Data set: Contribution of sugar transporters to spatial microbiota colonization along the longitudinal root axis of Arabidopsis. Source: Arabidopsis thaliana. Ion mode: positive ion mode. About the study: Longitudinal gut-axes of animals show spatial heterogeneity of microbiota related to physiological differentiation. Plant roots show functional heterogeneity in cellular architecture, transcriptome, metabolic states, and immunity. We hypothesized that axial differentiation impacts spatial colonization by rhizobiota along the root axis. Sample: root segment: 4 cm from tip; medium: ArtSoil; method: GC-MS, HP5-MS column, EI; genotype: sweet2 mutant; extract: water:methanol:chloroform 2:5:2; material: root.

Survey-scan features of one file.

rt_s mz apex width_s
464 128.0 2.8e3 2
464 83.1 9.1e3 2
464 141.1 8.9e3 2
464 97.1 6.0e3 2
464 140.1 4.2e3 2
464 82.1 3.0e3 2
464 68.1 3.0e3 2
464 111.1 2.0e3 2
465 139.0 3.7e3 2
466 89.0 3.5e3 1
468 112.1 9.2e3 2
468 181.0 6.7e3 2
468 82.0 2.3e3 2
468 68.0 1.2e3 3
469 169.0 1.7e3 2
471 85.1 1.0e4 2
471 89.0 2.4e3 2
471 216.1 1.5e3 1
472 145.0 1.2e3 2
473 171.0 1.1e3 1
473 98.1 5.8e3 2
473 113.1 4.4e3 2
473 99.1 4.3e3 2
473 112.1 4.2e3 2
473 140.1 1.3e3 2
474 141.1 2.2e3 2
474 214.1 1.5e3 2
475 95.0 2.4e3 4
475 88.0 2.7e3 2
475 92.0 1.2e3 2
475 143.0 4.6e3 2
475 108.0 4.1e3 2
475 86.0 3.3e3 3
475 109.0 2.4e3 2
475 195.0 2.2e3 1
475 198.0 2.0e3 1
475 200.0 1.9e3 1
475 232.0 1.8e3 1
475 103.9 1.4e3 2
475 118.0 5.9e3 2
475 91.0 5.5e3 2
475 116.0 5.1e3 2
475 63.0 4.0e3 2
475 120.0 1.7e3 2
475 120.9 1.7e3 1
475 81.0 1.6e3 3
475 132.0 6.1e3 4
475 173.0 1.6e3 1
476 215.1 7.7e3 1
476 83.1 3.5e3 2
476 145.0 1.8e3 2
478 369.1 6.6e3 1
478 265.0 1.6e3 2
478 248.9 1.5e3 1
478 156.0 7.2e3 2
479 70.1 7.7e3 2
479 141.1 4.8e3 1
479 99.1 3.8e3 2
479 140.1 2.7e3 2
479 84.0 2.1e3 2
479 112.1 2.1e3 2
479 125.1 1.2e3 2
479 101.0 2.4e3 2
479 142.0 1.6e3 2
479 100.0 5.8e3 2
479 128.0 2.6e3 2
479 246.1 2.3e3 1
479 129.0 2.0e3 2
481 138.9 1.5e3 2
482 194.1 1.3e3 2
482 193.0 5.4e3 2
482 105.0 6.7e3 2
484 221.0 1.4e3 2
484 169.0 9.9e3 2
484 98.0 2.0e3 2
485 212.0 1.2e3 1
485 227.1 4.5e3 1
485 217.0 2.1e3 1
486 210.9 1.3e3 2
487 159.0 1.4e3 2
487 111.0 1.2e3 3
488 224.0 1.4e3 1
489 180.0 5.4e3 2
489 379.1 3.9e3 1
489 322.0 1.9e3 2
489 82.0 1.2e3 2
489 205.0 1.2e3 2
490 207.0 8.1e3 2
490 265.0 7.1e3 1
490 249.0 3.8e3 2
490 250.9 1.7e3 1
490 146.1 7.0e3 1
490 100.0 4.3e3 2
490 87.0 3.8e3 2
490 186.0 3.0e3 2
490 99.0 9.2e3 2
490 204.0 2.1e3 2
490 157.0 1.7e3 1
490 63.9 1.7e3 3
490 114.0 1.6e3 2
491 174.1 9.7e3 1
492 96.0 2.3e3 2
492 209.0 1.9e3 2
493 221.0 1.5e3 2
494 98.0 3.1e3 2
494 157.0 1.1e3 1
495 144.0 1.9e3 2
495 248.0 3.8e3 2
496 101.0 6.7e3 2
496 66.9 2.3e3 7
496 102.0 1.9e3 3
496 103.0 9.8e3 2
496 89.0 3.5e3 3
496 88.0 3.4e3 2
496 145.0 3.1e3 2
496 235.0 1.3e3 1
497 100.0 5.9e3 4
497 205.1 2.4e3 1
497 95.0 2.2e3 2
497 211.0 1.2e3 1
499 193.0 1.2e3 2
499 194.0 5.2e3 1
499 228.0 1.7e3 1
499 195.0 1.6e3 1
499 227.0 1.4e3 2
499 224.9 1.2e3 1
500 110.0 8.9e3 2
500 336.0 4.1e3 2
500 242.0 3.6e3 1
500 241.0 2.4e3 1
500 211.0 1.4e3 1
500 243.0 1.2e3 1
500 84.1 4.1e3 6
500 66.9 2.0e3 3
501 113.1 4.5e3 2
501 112.1 2.4e3 2
502 144.0 2.0e3 2
502 217.1 2.9e3 2
503 125.0 1.1e3 2
503 140.1 2.3e3 2
504 114.0 2.0e3 1
504 111.0 1.3e3 2
504 142.0 1.6e3 3
505 209.0 1.4e3 2
505 90.0 1.3e3 2
505 159.1 9.4e3 2
505 133.0 8.1e3 2
505 64.1 7.8e3 2
505 129.1 6.4e3 2
505 145.1 6.2e3 2
505 116.0 5.4e3 3
505 118.0 4.3e3 2
505 104.1 2.7e3 2
505 160.1 2.7e3 2
505 143.0 2.3e3 2
505 88.9 2.2e3 2
505 128.0 8.5e3 2
505 103.0 7.0e3 2
505 102.0 2.2e3 2
505 173.0 1.2e3 2
506 100.0 2.6e3 3
507 112.1 2.1e3 2
507 144.0 1.4e3 4
507 113.1 5.1e3 2
507 99.1 7.6e3 2
507 141.1 6.1e3 2
507 140.1 2.6e3 2
507 84.1 8.3e3 2
507 70.1 6.6e3 2
507 155.1 4.1e3 2
507 154.1 1.4e3 2
507 173.0 1.2e3 2
507 129.0 7.0e3 1
507 97.1 4.0e3 2
507 83.1 3.3e3 2
507 183.1 1.2e3 2
507 109.0 1.2e3 2
507 145.0 3.3e3 2
507 66.9 3.0e3 8
507 157.0 2.0e3 1
509 228.0 4.9e3 1
509 125.0 2.4e3 2
509 98.1 3.4e3 4
510 211.1 2.1e3 2
510 171.1 3.4e3 2
510 205.0 1.5e3 2
511 82.0 1.3e3 2
511 186.0 2.3e3 2
514 114.0 5.5e3 1
514 101.0 5.0e3 2
514 172.1 4.6e3 1
514 87.0 4.3e3 2
514 102.0 2.8e3 2
514 116.0 2.8e3 2
514 188.0 3.0e3 2
514 158.0 2.0e3 1
514 190.1 1.6e3 2
514 259.0 4.8e3 1
514 189.0 2.7e3 1
514 144.0 2.0e3 2
